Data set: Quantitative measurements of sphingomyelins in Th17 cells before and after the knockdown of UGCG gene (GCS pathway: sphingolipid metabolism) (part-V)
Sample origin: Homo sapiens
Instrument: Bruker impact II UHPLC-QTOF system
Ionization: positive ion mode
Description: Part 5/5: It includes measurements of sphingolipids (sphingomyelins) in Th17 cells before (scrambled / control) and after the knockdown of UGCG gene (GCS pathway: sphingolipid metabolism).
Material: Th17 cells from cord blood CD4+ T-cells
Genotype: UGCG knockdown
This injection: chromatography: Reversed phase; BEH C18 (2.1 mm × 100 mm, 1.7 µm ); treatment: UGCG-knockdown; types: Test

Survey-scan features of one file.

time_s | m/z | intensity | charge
335 | 620.432 | 8.5e2 | -
336 | 861.461 | 5.2e3 | 1
336 | 697.493 | 4.7e3 | 1
336 | 823.506 | 3.4e3 | 1
336 | 713.467 | 2.9e3 | -
336 | 607.386 | 2.8e3 | 1
336 | 645.342 | 2.3e3 | 1
336 | 493.306 | 1.8e3 | -
336 | 769.549 | 1.1e3 | 2
336 | 711.535 | 9.5e2 | 1
336 | 792.566 | 8.1e2 | -
336 | 710.334 | 8.0e2 | -
336 | 760.197 | 4.4e3 | 1
336 | 845.488 | 3.0e3 | 1
336 | 646.126 | 1.1e3 | -
336 | 721.580 | 1.1e3 | 1
336 | 702.480 | 9.4e2 | -
336 | 665.446 | 7.6e2 | -
337 | 593.500 | 5.7e3 | 1
337 | 924.262 | 5.0e3 | 1
337 | 686.503 | 9.3e2 | -
337 | 708.548 | 8.2e2 | -
338 | 748.541 | 1.9e3 | 1
338 | 646.462 | 9.2e2 | -
338 | 701.405 | 8.9e2 | -
338 | 579.430 | 1.9e3 | 1
338 | 800.569 | 8.0e2 | 2
338 | 960.172 | 7.6e2 | -
339 | 831.689 | 1.6e3 | -
339 | 829.673 | 9.5e2 | 1
339 | 937.656 | 7.8e2 | 1
339 | 631.115 | 7.6e2 | -
339 | 712.519 | 7.6e2 | -
339 | 523.372 | 3.0e3 | 1
339 | 595.408 | 2.6e3 | 1
339 | 770.562 | 1.5e3 | 1
339 | 368.217 | 1.2e3 | -
339 | 747.536 | 9.3e2 | -
339 | 559.371 | 8.6e2 | -
339 | 645.791 | 8.1e2 | -
339 | 728.496 | 7.9e2 | -
340 | 744.549 | 5.0e3 | 1
340 | 536.161 | 2.3e3 | 1
340 | 542.489 | 1.3e3 | 1
340 | 339.285 | 1.3e3 | -
340 | 695.512 | 8.9e2 | 1
340 | 569.495 | 8.5e2 | -
340 | 289.253 | 7.7e2 | -
340 | 608.416 | 7.6e2 | -
341 | 586.434 | 3.9e3 | 1
341 | 624.389 | 2.0e3 | 1
341 | 620.460 | 1.1e3 | 1
341 | 644.489 | 1.1e3 | 1
341 | 507.397 | 9.8e2 | -
341 | 636.489 | 7.9e2 | -
341 | 549.407 | 3.4e3 | 1
341 | 700.230 | 2.8e3 | 1
341 | 689.382 | 1.3e3 | 1
341 | 571.456 | 7.8e2 | -
341 | 616.445 | 7.5e2 | 3
342 | 764.517 | 5.1e3 | 1
342 | 790.533 | 3.1e3 | 1
342 | 489.312 | 2.6e3 | 1
342 | 915.643 | 1.1e3 | 2
342 | 711.490 | 7.6e2 | -
342 | 646.476 | 2.1e3 | -
342 | 585.352 | 1.6e3 | 1
342 | 766.568 | 1.4e3 | -
342 | 501.367 | 1.1e3 | -
343 | 463.411 | 2.7e3 | 1
343 | 717.558 | 2.5e3 | -
343 | 547.397 | 1.3e3 | 1
343 | 335.042 | 1.2e3 | -
343 | 414.067 | 1.1e3 | -
343 | 237.909 | 8.3e2 | -
343 | 719.565 | 1.6e3 | 1
343 | 412.263 | 1.1e3 | -
343 | 655.501 | 9.0e2 | -
343 | 521.524 | 7.6e2 | -
344 | 579.415 | 1.3e3 | -
344 | 894.634 | 8.2e2 | -
344 | 736.578 | 7.5e2 | -
344 | 717.585 | 4.1e3 | 1
344 | 647.479 | 8.9e2 | -
344 | 393.292 | 8.5e2 | -
344 | 371.257 | 8.4e2 | -
344 | 871.504 | 8.3e2 | -
344 | 409.269 | 7.6e2 | -
345 | 383.328 | 6.0e3 | 1
345 | 307.031 | 2.0e3 | -
345 | 940.518 | 1.0e3 | 1
345 | 449.335 | 9.7e2 | -
345 | 575.403 | 9.0e2 | -
345 | 212.894 | 8.9e2 | -
346 | 846.535 | 3.0e3 | 1
346 | 830.562 | 2.0e3 | 1
346 | 893.631 | 1.3e3 | -
346 | 385.809 | 1.0e3 | -
346 | 796.579 | 9.8e2 | -
346 | 394.815 | 7.4e2 | -
